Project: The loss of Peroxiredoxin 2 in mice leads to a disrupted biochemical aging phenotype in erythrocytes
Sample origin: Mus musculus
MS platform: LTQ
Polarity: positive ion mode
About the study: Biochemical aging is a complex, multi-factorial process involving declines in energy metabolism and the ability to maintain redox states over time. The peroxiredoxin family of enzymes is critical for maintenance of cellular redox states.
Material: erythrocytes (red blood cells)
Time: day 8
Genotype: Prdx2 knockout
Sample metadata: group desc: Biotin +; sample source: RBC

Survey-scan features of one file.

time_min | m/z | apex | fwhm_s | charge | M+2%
5.35 | 821.6 | 2.6e4 | 7 | - | -
5.35 | 505.4 | 2.6e4 | 3 | - | -
5.35 | 702.7 | 2.1e4 | 4 | 1 | -
5.35 | 787.4 | 2.0e4 | 10 | - | -
5.35 | 780.8 | 1.6e4 | 5 | - | -
5.35 | 543.3 | 1.5e4 | 7 | - | -
5.35 | 682.3 | 1.5e4 | 3 | - | -
5.35 | 194.2 | 1.4e4 | 3 | - | -
5.35 | 189.1 | 1.4e4 | 7 | - | -
5.35 | 619.5 | 1.3e4 | 5 | - | -
5.35 | 642.4 | 1.2e4 | 6 | - | -
5.35 | 299.3 | 5.0e4 | 10 | - | -
5.35 | 644.4 | 3.1e4 | 2 | - | -
5.35 | 164.3 | 3.0e4 | 10 | - | -
5.35 | 773.5 | 2.2e4 | 5 | - | -
5.35 | 653.4 | 2.1e4 | 6 | - | -
5.35 | 680.0 | 2.0e4 | 5 | - | -
5.35 | 761.6 | 2.0e4 | 4 | - | -
5.35 | 876.1 | 1.8e4 | 6 | - | -
5.35 | 216.1 | 1.7e4 | 5 | - | -
5.35 | 589.2 | 1.4e4 | 3 | - | -
5.35 | 487.2 | 1.3e4 | 7 | - | -
5.36 | 436.2 | 5.2e4 | 8 | - | -
5.36 | 289.3 | 4.4e4 | 3 | - | -
5.36 | 461.3 | 4.2e4 | 2 | - | -
5.36 | 455.1 | 4.0e4 | 9 | - | -
5.36 | 646.2 | 3.6e4 | 3 | - | -
5.36 | 100.2 | 3.1e4 | 16 | - | -
5.36 | 800.4 | 2.5e4 | 4 | - | -
5.36 | 668.5 | 2.3e4 | 6 | - | -
5.36 | 462.2 | 2.3e4 | 6 | - | -
5.36 | 612.1 | 1.9e4 | 2 | - | -
5.36 | 686.1 | 1.5e4 | 5 | - | -
5.36 | 842.7 | 1.3e4 | 4 | - | -
5.36 | 911.8 | 1.0e4 | 3 | - | -
5.37 | 795.5 | 3.4e4 | 13 | - | -
5.37 | 818.5 | 2.9e4 | 5 | - | -
5.37 | 798.6 | 2.3e4 | 13 | - | -
5.37 | 725.2 | 1.9e4 | 6 | - | -
5.37 | 559.9 | 1.8e4 | 5 | - | -
5.37 | 888.2 | 1.0e4 | 8 | - | -
5.37 | 785.5 | 6.5e4 | 2 | 1 | -
5.37 | 131.2 | 1.6e4 | 11 | - | -
5.37 | 191.2 | 1.5e4 | 12 | - | -
5.37 | 779.8 | 1.4e4 | 4 | - | -
5.37 | 148.2 | 1.1e4 | 5 | - | -
5.37 | 693.9 | 1.0e4 | 2 | - | -
5.38 | 287.5 | 6.5e4 | 4 | - | -
5.38 | 458.1 | 5.9e4 | 3 | - | -
5.38 | 379.4 | 5.4e4 | 6 | - | -
5.38 | 317.2 | 5.4e4 | 6 | - | -
5.38 | 309.2 | 5.1e4 | 2 | - | -
5.38 | 268.2 | 2.8e4 | 21 | - | -
5.38 | 282.3 | 2.6e4 | 7 | - | -
5.38 | 240.2 | 2.5e4 | 5 | - | -
5.38 | 501.2 | 1.6e4 | 4 | - | -
5.38 | 906.4 | 1.6e4 | 3 | - | -
5.38 | 658.4 | 1.4e4 | 2 | - | -
5.38 | 300.2 | 7.1e4 | 9 | - | -
5.38 | 398.1 | 6.8e4 | 4 | - | -
5.38 | 287.2 | 4.8e4 | 9 | - | -
5.38 | 241.2 | 4.2e4 | 9 | - | -
5.38 | 720.5 | 3.8e4 | 8 | - | -
5.38 | 471.3 | 2.4e4 | 3 | - | -
5.38 | 537.3 | 2.3e4 | 11 | - | -
5.38 | 532.2 | 2.1e4 | 5 | - | -
5.38 | 809.4 | 1.6e4 | 4 | - | -
5.38 | 581.4 | 1.2e4 | 4 | - | -
5.38 | 733.3 | 1.2e4 | 3 | - | -
5.38 | 143.2 | 1.1e4 | 2 | - | -
5.38 | 881.8 | 1.1e4 | 3 | - | -
5.39 | 819.9 | 3.3e4 | 4 | - | -
5.39 | 742.4 | 2.7e4 | 3 | - | -
5.39 | 825.4 | 2.4e4 | 9 | - | -
5.39 | 493.5 | 2.4e4 | 3 | - | -
5.39 | 805.5 | 2.2e4 | 2 | - | -
5.39 | 722.7 | 2.1e4 | 4 | - | -
5.39 | 605.5 | 1.9e4 | 6 | - | -
5.39 | 771.4 | 1.9e4 | 2 | 1 | -
5.39 | 856.3 | 1.5e4 | 4 | - | -
5.39 | 594.6 | 1.5e4 | 8 | - | -
5.39 | 573.5 | 1.5e4 | 2 | - | -
5.39 | 750.4 | 1.4e4 | 3 | - | -
5.39 | 190.1 | 1.4e4 | 3 | - | -
5.40 | 414.2 | 6.8e4 | 3 | - | -
5.40 | 794.4 | 6.8e4 | 4 | - | -
5.40 | 264.2 | 4.4e4 | 2 | - | -
5.40 | 666.3 | 4.1e4 | 5 | 1 | -
5.40 | 453.3 | 3.9e4 | 9 | - | -
5.40 | 466.2 | 2.9e4 | 7 | - | -
5.40 | 254.5 | 2.1e4 | 4 | - | -
5.40 | 650.4 | 2.0e4 | 5 | - | -
5.40 | 673.2 | 1.9e4 | 6 | - | -
5.40 | 737.1 | 1.6e4 | 3 | - | -
5.40 | 878.5 | 1.5e4 | 3 | - | -
5.40 | 593.8 | 1.5e4 | 4 | - | -
5.40 | 572.5 | 1.4e4 | 3 | - | -
5.40 | 873.5 | 1.2e4 | 3 | - | -
5.40 | 843.5 | 3.7e4 | 2 | - | -
5.40 | 351.3 | 3.2e4 | 4 | - | -
5.40 | 188.2 | 2.2e4 | 12 | - | -
5.40 | 294.3 | 2.1e4 | 5 | - | -
5.40 | 567.6 | 2.1e4 | 2 | - | -
5.40 | 846.6 | 1.8e4 | 4 | - | -
5.40 | 674.9 | 1.7e4 | 2 | - | -
5.40 | 236.2 | 1.6e4 | 5 | - | -
5.40 | 266.3 | 1.4e4 | 8 | - | -
5.40 | 729.6 | 1.4e4 | 5 | - | -
5.40 | 558.2 | 1.2e4 | 5 | - | -
5.41 | 790.6 | 3.0e4 | 2 | - | -
5.41 | 806.7 | 2.0e4 | 7 | - | -
5.42 | 488.2 | 7.1e4 | 3 | - | -
5.42 | 316.1 | 4.4e4 | 11 | - | -
5.42 | 753.4 | 3.6e4 | 11 | 1 | -
5.42 | 467.3 | 1.8e4 | 8 | - | -
5.42 | 749.5 | 1.3e4 | 5 | - | -
5.42 | 826.1 | 1.1e4 | 3 | - | -
5.42 | 744.5 | 8.8e3 | 4 | - | -
5.42 | 534.2 | 5.9e4 | 2 | 1 | -
5.42 | 568.3 | 5.6e4 | 3 | 1 | -
5.42 | 823.8 | 3.0e4 | 3 | - | -
5.42 | 570.3 | 3.0e4 | 6 | 1 | -
5.42 | 345.4 | 2.7e4 | 2 | - | -
5.42 | 631.9 | 2.3e4 | 2 | - | -
5.42 | 612.4 | 2.2e4 | 3 | - | -
5.42 | 904.8 | 1.9e4 | 3 | - | -
5.42 | 770.1 | 1.9e4 | 2 | - | -
5.42 | 192.1 | 1.5e4 | 2 | - | -
5.42 | 879.6 | 1.3e4 | 4 | - | -
5.43 | 475.4 | 5.0e4 | 2 | - | -
5.43 | 285.2 | 4.7e4 | 5 | - | -
5.43 | 512.2 | 3.8e4 | 3 | - | -
5.43 | 870.7 | 2.4e4 | 4 | - | -
5.43 | 540.4 | 2.3e4 | 2 | - | -
5.43 | 872.4 | 2.3e4 | 3 | - | -
5.43 | 644.1 | 2.1e4 | 2 | - | -
5.43 | 582.1 | 1.9e4 | 2 | - | -
5.43 | 839.6 | 1.6e4 | 8 | - | -
5.43 | 600.4 | 1.5e4 | 3 | - | -
5.43 | 876.2 | 1.5e4 | 3 | - | -
5.43 | 780.3 | 1.4e4 | 6 | - | -
5.43 | 221.2 | 1.1e4 | 4 | - | -
5.44 | 566.3 | 4.5e4 | 2 | - | -
5.44 | 439.4 | 3.7e4 | 4 | - | -
5.44 | 930.7 | 1.2e4 | 2 | - | -
5.44 | 263.2 | 7.0e4 | 2 | - | -
5.44 | 542.5 | 7.0e4 | 3 | - | -
5.44 | 460.3 | 5.5e4 | 3 | - | -
5.44 | 543.7 | 4.8e4 | 2 | - | -
5.44 | 480.2 | 3.7e4 | 5 | - | -
5.44 | 461.3 | 3.4e4 | 2 | - | -
5.44 | 771.8 | 3.2e4 | 4 | - | -
5.44 | 664.1 | 2.2e4 | 3 | - | -
5.44 | 334.2 | 2.1e4 | 7 | - | -
5.44 | 652.3 | 1.5e4 | 3 | - | -
5.44 | 647.0 | 1.3e4 | 2 | - | -
5.44 | 884.4 | 1.0e4 | 2 | - | -
5.44 | 573.3 | 8.3e3 | 3 | - | -
5.45 | 752.3 | 5.3e4 | 5 | - | -
5.45 | 465.3 | 3.4e4 | 8 | - | -
5.45 | 854.3 | 3.3e4 | 6 | 1 | -
5.45 | 538.2 | 2.7e4 | 2 | - | -
5.45 | 903.6 | 2.2e4 | 7 | - | -
5.45 | 871.7 | 2.0e4 | 2 | - | -
5.45 | 899.5 | 1.5e4 | 5 | - | -
5.45 | 857.2 | 1.2e4 | 2 | - | -
5.46 | 637.3 | 5.8e4 | 7 | - | -
5.46 | 766.5 | 4.5e4 | 2 | 1 | -
5.46 | 805.9 | 3.4e4 | 1 | - | -
5.46 | 727.5 | 3.0e4 | 3 | - | -
5.46 | 510.8 | 2.9e4 | 1 | - | -
5.46 | 554.5 | 2.7e4 | 2 | - | -
5.46 | 228.3 | 2.7e4 | 6 | - | -
5.46 | 701.9 | 1.8e4 | 3 | - | -
5.46 | 820.3 | 1.7e4 | 3 | - | -
5.46 | 660.2 | 1.4e4 | 4 | - | -
5.46 | 881.8 | 1.0e4 | 2 | - | -
5.46 | 551.4 | 6.2e4 | 2 | 1 | -
5.46 | 805.0 | 3.1e4 | 2 | - | -
5.46 | 725.5 | 2.6e4 | 2 | - | -
5.46 | 859.8 | 2.1e4 | 2 | - | -
5.46 | 640.6 | 2.0e4 | 3 | - | -
5.46 | 682.3 | 1.4e4 | 5 | - | -
5.47 | 424.2 | 5.8e4 | 4 | - | -
5.47 | 432.4 | 4.8e4 | 8 | - | -
5.47 | 595.5 | 4.3e4 | 1 | - | -
5.47 | 550.2 | 3.7e4 | 4 | - | -
5.47 | 717.7 | 3.3e4 | 2 | - | -
5.47 | 818.0 | 2.7e4 | 4 | - | -
5.47 | 575.8 | 1.4e4 | 3 | - | -
5.47 | 756.7 | 1.2e4 | 3 | - | -
5.47 | 827.6 | 1.0e4 | 3 | - | -
5.48 | 375.3 | 5.6e4 | 3 | - | -
5.48 | 326.3 | 3.9e4 | 3 | - | -
5.48 | 716.7 | 3.3e4 | 3 | - | -
5.48 | 856.6 | 2.2e4 | 3 | - | -
5.48 | 511.8 | 5.4e4 | 2 | - | -
5.48 | 630.2 | 3.9e4 | 3 | - | -
5.48 | 578.4 | 3.7e4 | 4 | - | -
5.48 | 513.2 | 3.5e4 | 2 | - | -
